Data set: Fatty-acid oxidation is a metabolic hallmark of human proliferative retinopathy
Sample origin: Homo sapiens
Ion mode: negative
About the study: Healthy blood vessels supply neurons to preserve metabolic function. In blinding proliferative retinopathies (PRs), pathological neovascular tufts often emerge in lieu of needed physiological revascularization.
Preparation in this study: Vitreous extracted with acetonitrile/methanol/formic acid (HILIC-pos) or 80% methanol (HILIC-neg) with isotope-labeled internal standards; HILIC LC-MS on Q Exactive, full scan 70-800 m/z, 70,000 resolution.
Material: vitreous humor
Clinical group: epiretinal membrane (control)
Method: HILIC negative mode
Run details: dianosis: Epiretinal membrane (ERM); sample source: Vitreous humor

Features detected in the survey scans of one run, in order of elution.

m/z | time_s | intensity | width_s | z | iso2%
191.020 | 319 | 5.8e5 | 44 | - | -
488.287 | 319 | 2.3e5 | 62 | - | -
124.015 | 319 | 1.7e5 | 4 | - | -
299.081 | 319 | 4.6e5 | 45 | - | -
168.019 | 319 | 3.5e5 | 6 | - | -
129.056 | 319 | 6.8e5 | 4 | - | -
76.970 | 320 | 1.2e6 | 1 | - | -
176.984 | 320 | 6.2e5 | 82 | - | -
97.976 | 320 | 2.1e5 | 7 | - | -
212.065 | 320 | 3.4e5 | 11 | - | -
272.089 | 320 | 1.6e5 | 3 | - | -
141.021 | 321 | 1.0e6 | 1 | - | -
115.004 | 321 | 8.8e5 | 3 | - | -
141.024 | 321 | 5.0e5 | 2 | - | -
197.032 | 321 | 3.5e5 | 6 | - | -
71.014 | 321 | 2.8e5 | 2 | - | -
76.970 | 321 | 1.3e6 | 1 | - | -
175.051 | 321 | 3.2e5 | 157 | - | -
175.033 | 321 | 1.7e5 | 7 | - | -
141.012 | 321 | 4.1e5 | 5 | - | -
214.079 | 321 | 1.6e5 | 4 | - | -
167.378 | 322 | 1.5e5 | 63 | - | -
100.934 | 322 | 3.3e5 | 36 | - | -
105.019 | 322 | 9.2e5 | 17 | - | -
90.986 | 322 | 2.4e5 | 23 | - | -
213.075 | 322 | 2.3e5 | 5 | - | -
247.041 | 323 | 5.6e5 | 43 | - | -
236.093 | 323 | 2.2e5 | 6 | - | -
108.996 | 323 | 1.5e6 | 8 | - | -
115.004 | 323 | 7.6e5 | 6 | - | -
71.014 | 324 | 2.5e5 | 4 | - | -
105.019 | 325 | 9.5e5 | 2 | - | -
120.425 | 325 | 1.7e5 | 73 | - | -
76.970 | 326 | 1.5e6 | 6 | - | -
105.019 | 326 | 9.6e5 | 2 | - | -
119.017 | 326 | 9.0e5 | 2 | - | -
214.082 | 326 | 2.5e5 | 7 | - | -
116.929 | 327 | 2.5e5 | 13 | - | -
108.996 | 328 | 1.6e6 | 7 | - | -
105.019 | 328 | 1.1e6 | 1 | - | -
141.012 | 328 | 4.4e5 | 3 | - | -
175.037 | 328 | 2.7e5 | 14 | - | -
119.017 | 328 | 9.2e5 | 6 | - | -
135.030 | 329 | 9.5e5 | 13 | - | -
141.012 | 329 | 4.1e5 | 8 | - | -
71.014 | 329 | 1.9e5 | 2 | - | -
272.089 | 329 | 1.8e5 | 8 | - | -
212.066 | 329 | 3.5e5 | 10 | - | -
179.056 | 329 | 1.5e5 | 4 | - | -
158.989 | 329 | 2.2e5 | 75 | - | -
76.970 | 330 | 1.4e6 | 6 | - | -
254.961 | 330 | 5.6e5 | 171 | - | -
105.019 | 330 | 1.1e6 | 3 | - | -
514.303 | 330 | 6.5e5 | 121 | - | -
115.004 | 330 | 4.9e5 | 4 | - | -
212.089 | 330 | 1.5e5 | 11 | - | -
71.014 | 331 | 2.7e5 | 3 | - | -
105.019 | 331 | 9.7e5 | 1 | - | -
497.276 | 331 | 2.0e5 | 19 | - | -
212.065 | 332 | 3.3e5 | 12 | - | -
108.996 | 332 | 1.4e6 | 2 | - | -
129.019 | 332 | 3.7e5 | 4 | - | -
213.075 | 333 | 2.4e5 | 6 | - | -
214.079 | 333 | 1.9e5 | 4 | - | -
96.976 | 334 | 1.9e6 | 1 | - | -
115.004 | 334 | 4.4e5 | 2 | - | -
135.030 | 334 | 8.4e5 | 2 | - | -
141.012 | 334 | 3.2e5 | 7 | - | -
212.067 | 335 | 3.7e5 | 8 | - | -
459.313 | 335 | 2.9e5 | 99 | - | -
214.082 | 335 | 2.2e5 | 29 | - | -
115.004 | 335 | 3.4e5 | 1 | - | -
76.970 | 335 | 1.5e6 | 6 | - | -
141.023 | 335 | 4.6e5 | 2 | - | -
172.966 | 335 | 1.5e5 | 6 | - | -
71.014 | 337 | 2.3e5 | 3 | - | -
119.017 | 337 | 7.9e5 | 3 | - | -
141.012 | 337 | 4.0e5 | 8 | - | -
99.006 | 337 | 1.7e6 | 3 | - | -
135.030 | 337 | 8.2e5 | 3 | - | -
90.986 | 337 | 2.4e5 | 35 | - | -
88.012 | 339 | 2.1e5 | 38 | - | -
71.014 | 339 | 2.1e5 | 2 | - | -
172.966 | 339 | 1.6e5 | 3 | - | -
156.013 | 339 | 1.1e6 | 40 | - | -
475.307 | 339 | 1.6e5 | 5 | - | -
115.004 | 339 | 3.8e5 | 2 | - | -
163.025 | 339 | 2.7e5 | 33 | - | -
141.012 | 340 | 3.4e5 | 2 | - | -
113.022 | 340 | 8.1e5 | 4 | - | -
463.307 | 340 | 2.1e5 | 123 | - | -
390.255 | 340 | 4.3e5 | 137 | - | -
449.292 | 340 | 3.3e5 | 147 | - | -
100.934 | 340 | 2.8e5 | 34 | - | -
691.388 | 340 | 1.6e5 | 113 | - | -
99.006 | 341 | 1.6e6 | 4 | - | -
76.970 | 341 | 1.5e6 | 3 | - | -
115.004 | 341 | 3.1e5 | 3 | - | -
274.104 | 341 | 1.9e5 | 5 | - | -
108.996 | 341 | 1.6e6 | 24 | - | -
71.014 | 341 | 1.7e5 | 1 | - | -
313.096 | 341 | 1.6e5 | 9 | - | -
129.019 | 342 | 3.6e5 | 22 | - | -
71.014 | 342 | 1.8e5 | 2 | - | -
172.950 | 342 | 1.5e5 | 5 | - | -
141.012 | 343 | 3.5e5 | 5 | - | -
96.976 | 343 | 1.7e6 | 3 | - | -
105.019 | 343 | 1.4e6 | 11 | - | -
135.030 | 343 | 8.2e5 | 9 | - | -
96.976 | 344 | 1.7e6 | 2 | - | -
212.067 | 344 | 3.0e5 | 4 | - | -
540.318 | 344 | 1.7e5 | 25 | - | -
492.286 | 344 | 1.7e5 | 64 | - | -
115.004 | 344 | 2.9e5 | 2 | - | -
141.026 | 344 | 1.7e5 | 7 | - | -
143.022 | 344 | 3.9e5 | 1 | - | -
416.270 | 345 | 3.6e5 | 136 | - | -
213.075 | 345 | 2.4e5 | 4 | - | -
141.021 | 345 | 7.0e5 | 1 | - | -
71.014 | 345 | 1.9e5 | 2 | - | -
212.065 | 345 | 3.3e5 | 7 | - | -
127.001 | 346 | 1.8e6 | 3 | - | -
141.012 | 346 | 3.3e5 | 6 | - | -
99.006 | 346 | 1.5e6 | 3 | - | -
71.014 | 347 | 2.1e5 | 3 | - | -
115.004 | 347 | 2.8e5 | 2 | - | -
96.976 | 348 | 1.5e6 | 1 | - | -
76.970 | 348 | 1.5e6 | 6 | - | -
141.021 | 348 | 6.3e5 | 1 | - | -
127.001 | 348 | 1.8e6 | 4 | - | -
115.004 | 348 | 2.6e5 | 2 | - | -
96.976 | 349 | 1.4e6 | 3 | - | -
212.065 | 349 | 3.3e5 | 6 | - | -
599.381 | 349 | 2.0e5 | 157 | - | -
175.053 | 350 | 2.4e5 | 2 | - | -
71.014 | 350 | 1.9e5 | 2 | - | -
260.974 | 350 | 1.6e5 | 5 | - | -
141.012 | 350 | 2.7e5 | 6 | - | -
175.037 | 350 | 2.3e5 | 3 | - | -
115.004 | 351 | 2.4e5 | 2 | - | -
76.970 | 351 | 1.5e6 | 3 | - | -
71.014 | 351 | 1.7e5 | 1 | - | -
270.935 | 351 | 1.6e5 | 74 | - | -
96.976 | 352 | 1.3e6 | 3 | - | -
141.012 | 352 | 2.7e5 | 4 | - | -
71.014 | 353 | 1.9e5 | 6 | - | -
115.004 | 353 | 2.4e5 | 8 | - | -
212.065 | 353 | 3.4e5 | 7 | - | -
175.036 | 353 | 2.8e5 | 14 | - | -
141.012 | 354 | 2.9e5 | 4 | - | -
135.030 | 354 | 7.7e5 | 23 | - | -
512.331 | 354 | 6.1e5 | 223 | - | -
476.291 | 354 | 2.0e5 | 41 | - | -
172.950 | 354 | 1.6e5 | 6 | - | -
175.035 | 355 | 2.6e5 | 3 | - | -
76.970 | 355 | 1.4e6 | 6 | - | -
334.144 | 355 | 1.7e5 | 40 | - | -
212.086 | 357 | 3.2e5 | 81 | - | -
172.965 | 357 | 1.7e5 | 14 | - | -
172.965 | 357 | 1.6e5 | 11 | - | -
96.976 | 358 | 1.3e6 | 8 | - | -
141.012 | 359 | 2.9e5 | 8 | - | -
105.019 | 359 | 1.5e6 | 16 | - | -
129.019 | 359 | 2.4e5 | 3 | - | -
172.950 | 359 | 1.7e5 | 9 | - | -
76.970 | 359 | 1.6e6 | 5 | - | -
213.075 | 360 | 2.3e5 | 13 | - | -
105.019 | 360 | 1.5e6 | 3 | - | -
119.017 | 360 | 7.1e5 | 47 | - | -
116.929 | 360 | 4.7e5 | 33 | - | -
246.940 | 360 | 3.5e5 | 135 | - | -
127.001 | 361 | 1.6e6 | 2 | - | -
132.996 | 361 | 3.3e5 | 66 | - | -
141.021 | 361 | 5.6e5 | 2 | - | -
141.024 | 361 | 2.6e5 | 1 | - | -
115.004 | 361 | 2.5e5 | 3 | - | -
212.065 | 362 | 3.6e5 | 17 | - | -
141.012 | 362 | 3.0e5 | 8 | - | -
175.036 | 362 | 2.8e5 | 9 | - | -
108.996 | 363 | 1.3e6 | 2 | - | -
108.996 | 364 | 1.3e6 | 5 | - | -
115.004 | 364 | 1.9e5 | 5 | - | -
127.001 | 365 | 1.4e6 | 5 | - | -
175.037 | 365 | 2.1e5 | 4 | - | -
213.985 | 365 | 2.0e5 | 5 | - | -
141.011 | 366 | 2.7e5 | 7 | - | -
172.950 | 366 | 1.7e5 | 6 | - | -
175.036 | 367 | 2.6e5 | 12 | - | -
172.965 | 367 | 1.8e5 | 11 | - | -
71.014 | 367 | 1.8e5 | 7 | - | -
105.019 | 368 | 1.7e6 | 7 | - | -
141.019 | 368 | 6.0e5 | 2 | - | -
141.023 | 368 | 2.8e5 | 11 | - | -
172.951 | 369 | 1.6e5 | 7 | - | -
116.929 | 369 | 5.0e5 | 4 | - | -
467.302 | 369 | 2.5e5 | 152 | - | -
214.082 | 369 | 2.2e5 | 42 | - | -
156.013 | 369 | 1.1e6 | 321 | - | -
141.012 | 369 | 2.4e5 | 8 | - | -
115.004 | 369 | 1.6e5 | 2 | - | -
213.075 | 370 | 2.2e5 | 4 | - | -
76.970 | 370 | 1.7e6 | 10 | - | -
142.021 | 370 | 1.4e6 | 2 | - | -
108.996 | 370 | 1.2e6 | 4 | - | -
172.951 | 370 | 1.6e5 | 6 | - | -
141.012 | 370 | 2.1e5 | 3 | - | -
90.986 | 371 | 1.9e5 | 23 | - | -
105.019 | 371 | 1.8e6 | 5 | - | -
135.030 | 371 | 6.6e5 | 1 | - | -
141.011 | 372 | 2.5e5 | 2 | - | -
175.036 | 372 | 2.4e5 | 6 | - | -
141.020 | 373 | 5.0e5 | 1 | - | -
196.029 | 373 | 2.2e5 | 5 | - | -
172.966 | 373 | 1.7e5 | 6 | - | -
135.030 | 373 | 7.2e5 | 1 | - | -
120.013 | 373 | 1.5e5 | 6 | - | -
519.333 | 374 | 1.7e5 | 89 | 1 | -
142.021 | 374 | 1.3e6 | 1 | 1 | -
108.996 | 374 | 1.3e6 | 2 | - | -
239.017 | 374 | 6.2e5 | 5 | 1 | 13
135.030 | 374 | 7.0e5 | 6 | - | -
141.011 | 374 | 2.5e5 | 6 | - | -
116.929 | 375 | 5.0e5 | 4 | - | -
175.037 | 375 | 2.5e5 | 1 | - | -
76.970 | 375 | 1.4e6 | 3 | - | -
105.019 | 375 | 1.6e6 | 3 | - | -
494.320 | 376 | 1.7e5 | 103 | - | -
172.965 | 376 | 1.7e5 | 5 | - | -
175.036 | 376 | 2.5e5 | 9 | - | -
212.065 | 377 | 3.2e5 | 39 | - | -
142.999 | 377 | 3.7e5 | 4 | - | -
141.023 | 378 | 2.3e5 | 48 | - | -
141.012 | 378 | 2.3e5 | 9 | - | -
116.929 | 379 | 5.2e5 | 3 | - | -
105.019 | 379 | 1.6e6 | 2 | - | -
433.297 | 379 | 1.6e6 | 172 | - | -
486.316 | 379 | 2.3e5 | 175 | - | -
115.004 | 379 | 2.2e5 | 6 | - | -
408.284 | 380 | 3.2e5 | 183 | - | -
138.020 | 380 | 2.1e5 | 59 | - | -
175.036 | 380 | 2.5e5 | 8 | - | -
172.950 | 380 | 1.9e5 | 11 | - | -
135.030 | 381 | 6.8e5 | 2 | - | -
172.965 | 381 | 1.9e5 | 7 | - | -
127.002 | 381 | 9.5e5 | 2 | - | -
434.300 | 381 | 4.0e5 | 166 | - | -
108.996 | 382 | 1.2e6 | 9 | - | -
141.012 | 382 | 1.9e5 | 5 | - | -
116.929 | 382 | 5.6e5 | 6 | - | -
141.020 | 382 | 5.6e5 | 1 | - | -
76.970 | 383 | 1.7e6 | 15 | - | -
105.019 | 383 | 1.7e6 | 2 | - | -
142.999 | 383 | 3.9e5 | 7 | - | -
172.951 | 383 | 1.7e5 | 9 | - | -
172.965 | 384 | 1.8e5 | 12 | - | -
435.276 | 384 | 2.0e5 | 80 | - | -
115.004 | 384 | 2.0e5 | 6 | - | -
135.030 | 385 | 6.8e5 | 9 | - | -
172.950 | 385 | 2.0e5 | 7 | - | -
141.012 | 385 | 2.0e5 | 8 | - | -
175.036 | 387 | 2.4e5 | 8 | - | -
141.012 | 387 | 1.8e5 | 3 | - | -
95.980 | 387 | 3.7e5 | 76 | - | -
108.996 | 388 | 1.3e6 | 2 | - | -
364.239 | 389 | 3.3e5 | 198 | - | -
175.037 | 389 | 2.3e5 | 3 | - | -
172.952 | 389 | 1.8e5 | 3 | - | -
105.019 | 389 | 1.7e6 | 5 | - | -
87.009 | 389 | 1.5e6 | 2 | - | -
116.929 | 389 | 5.5e5 | 7 | - | -
132.996 | 389 | 3.0e5 | 42 | - | -
136.991 | 389 | 2.9e5 | 92 | - | -
365.223 | 389 | 2.9e5 | 161 | - | -
108.996 | 390 | 1.1e6 | 2 | - | -
115.004 | 390 | 2.2e5 | 4 | - | -
476.339 | 390 | 2.1e5 | 44 | - | -
141.012 | 390 | 2.2e5 | 3 | - | -
172.950 | 390 | 1.9e5 | 8 | - | -
142.020 | 391 | 1.2e6 | 2 | - | -
175.036 | 391 | 2.5e5 | 6 | - | -
71.014 | 391 | 1.7e5 | 16 | - | -
487.284 | 391 | 1.5e5 | 2 | - | -
87.009 | 391 | 1.5e6 | 2 | - | -
76.970 | 391 | 1.6e6 | 1 | - | -
141.020 | 391 | 4.8e5 | 1 | - | -
213.075 | 391 | 2.1e5 | 2 | - | -
141.024 | 391 | 1.7e5 | 5 | - | -
99.007 | 391 | 8.1e5 | 1 | - | -
214.079 | 392 | 1.6e5 | 51 | - | -
108.996 | 392 | 1.1e6 | 2 | - | -
175.036 | 392 | 2.3e5 | 8 | - | -
135.030 | 393 | 6.5e5 | 3 | - | -
141.012 | 393 | 1.9e5 | 5 | - | -
105.019 | 394 | 1.8e6 | 3 | - | -
156.944 | 394 | 3.6e5 | 7 | - | -
213.075 | 395 | 2.2e5 | 7 | - | -
108.996 | 395 | 1.2e6 | 2 | - | -
95.980 | 395 | 3.8e5 | 11 | - | -
142.020 | 395 | 1.1e6 | 6 | - | -
116.929 | 395 | 5.6e5 | 3 | - | -
493.318 | 395 | 5.7e5 | 152 | - | -
141.012 | 395 | 1.7e5 | 9 | - | -
71.014 | 395 | 1.7e5 | 4 | - | -
135.030 | 396 | 7.0e5 | 2 | - | -
172.951 | 396 | 1.9e5 | 6 | - | -
76.970 | 396 | 1.6e6 | 8 | - | -
135.030 | 397 | 6.2e5 | 5 | 1 | -
108.996 | 397 | 1.2e6 | 5 | - | -
87.009 | 397 | 1.1e6 | 1 | - | -
105.019 | 399 | 1.7e6 | 3 | - | -
116.929 | 399 | 5.7e5 | 4 | - | -
175.037 | 399 | 2.5e5 | 7 | - | -
172.951 | 399 | 1.9e5 | 9 | - | -
76.970 | 399 | 1.7e6 | 2 | - | -
142.021 | 400 | 9.7e5 | 2 | - | -
175.036 | 401 | 2.3e5 | 4 | - | -
108.996 | 401 | 1.1e6 | 1 | - | -
142.999 | 401 | 3.5e5 | 1 | - | -
105.019 | 401 | 1.8e6 | 2 | - | -
116.929 | 401 | 5.1e5 | 7 | - | -
194.906 | 401 | 4.2e5 | 74 | - | -
172.952 | 401 | 2.3e5 | 4 | - | -
407.281 | 402 | 1.5e6 | 242 | - | -
172.965 | 402 | 2.2e5 | 27 | - | -
142.020 | 403 | 1.0e6 | 6 | - | -
141.012 | 403 | 1.9e5 | 6 | - | -
175.036 | 403 | 2.4e5 | 7 | - | -
172.952 | 404 | 1.7e5 | 4 | - | -
76.970 | 405 | 1.8e6 | 4 | - | -
105.019 | 405 | 1.7e6 | 2 | - | -
156.991 | 405 | 1.4e6 | 19 | - | -
172.965 | 405 | 2.2e5 | 21 | - | -
286.046 | 406 | 1.5e5 | 1 | - | -
119.017 | 407 | 6.0e5 | 13 | - | -
175.037 | 407 | 1.8e5 | 2 | - | -
105.019 | 407 | 1.8e6 | 1 | - | -
142.020 | 407 | 8.9e5 | 2 | - | -
135.030 | 407 | 6.4e5 | 12 | - | -
468.286 | 407 | 4.8e5 | 174 | - | -
116.929 | 407 | 4.7e5 | 2 | - | -
175.036 | 409 | 2.5e5 | 6 | - | -
141.012 | 409 | 1.8e5 | 12 | - | -
172.952 | 409 | 1.8e5 | 3 | - | -
105.019 | 410 | 1.8e6 | 5 | - | -
95.980 | 410 | 3.9e5 | 12 | - | -
127.002 | 410 | 8.0e5 | 2 | - | -
212.067 | 410 | 2.8e5 | 3 | - | -
175.036 | 410 | 2.5e5 | 6 | - | -
175.036 | 410 | 2.2e5 | 4 | - | -
172.951 | 410 | 2.2e5 | 7 | - | -
116.929 | 411 | 4.8e5 | 8 | - | -
142.999 | 411 | 3.2e5 | 9 | - | -
115.004 | 411 | 3.1e5 | 20 | - | -
108.996 | 412 | 1.2e6 | 4 | - | -
172.950 | 412 | 2.1e5 | 11 | - | -
213.075 | 412 | 1.8e5 | 1 | - | -
635.360 | 412 | 1.9e5 | 142 | - | -
142.999 | 412 | 3.1e5 | 3 | - | -
201.965 | 412 | 3.5e5 | 5 | - | -
115.004 | 412 | 3.0e5 | 2 | - | -
212.065 | 413 | 3.1e5 | 23 | - | -
108.996 | 413 | 1.1e6 | 2 | - | -
71.014 | 413 | 1.8e5 | 17 | - | -
213.075 | 413 | 2.2e5 | 14 | - | -
108.996 | 415 | 1.1e6 | 1 | - | -
76.970 | 415 | 1.7e6 | 8 | - | -
450.276 | 415 | 1.7e5 | 68 | - | -
135.030 | 415 | 6.1e5 | 6 | - | -
175.036 | 415 | 2.2e5 | 5 | - | -
108.996 | 416 | 9.5e5 | 1 | - | -
172.951 | 416 | 2.3e5 | 6 | - | -
141.012 | 417 | 1.5e5 | 8 | - | -
142.999 | 417 | 3.1e5 | 2 | - | -
108.996 | 418 | 1.1e6 | 2 | - | -
451.308 | 418 | 1.8e5 | 113 | - | -
105.019 | 418 | 1.9e6 | 6 | - | -
76.970 | 418 | 1.8e6 | 3 | - | -
116.929 | 419 | 4.2e5 | 21 | - | -
108.996 | 419 | 1.1e6 | 2 | - | -
156.991 | 419 | 1.1e6 | 33 | - | -
115.004 | 419 | 4.7e5 | 8 | - | -
142.999 | 419 | 2.9e5 | 1 | - | -
141.021 | 420 | 3.2e5 | 2 | - | -
172.965 | 420 | 2.4e5 | 21 | - | -
142.999 | 420 | 2.7e5 | 1 | - | -
76.970 | 421 | 1.9e6 | 2 | - | -
135.030 | 421 | 5.8e5 | 5 | - | -
108.996 | 422 | 1.1e6 | 3 | - | -
175.035 | 422 | 2.4e5 | 10 | - | -
172.952 | 422 | 2.2e5 | 4 | - | -
172.950 | 422 | 2.2e5 | 12 | - | -
105.019 | 422 | 1.9e6 | 1 | - | -
95.980 | 422 | 4.3e5 | 11 | - | -
105.019 | 423 | 1.7e6 | 2 | - | -
188.057 | 423 | 1.2e6 | 5 | 1 | -
115.004 | 423 | 7.0e5 | 3 | - | -
172.965 | 425 | 2.4e5 | 33 | - | -
214.082 | 425 | 1.9e5 | 28 | - | -
108.996 | 425 | 1.1e6 | 2 | - | -
95.980 | 425 | 3.9e5 | 6 | - | -
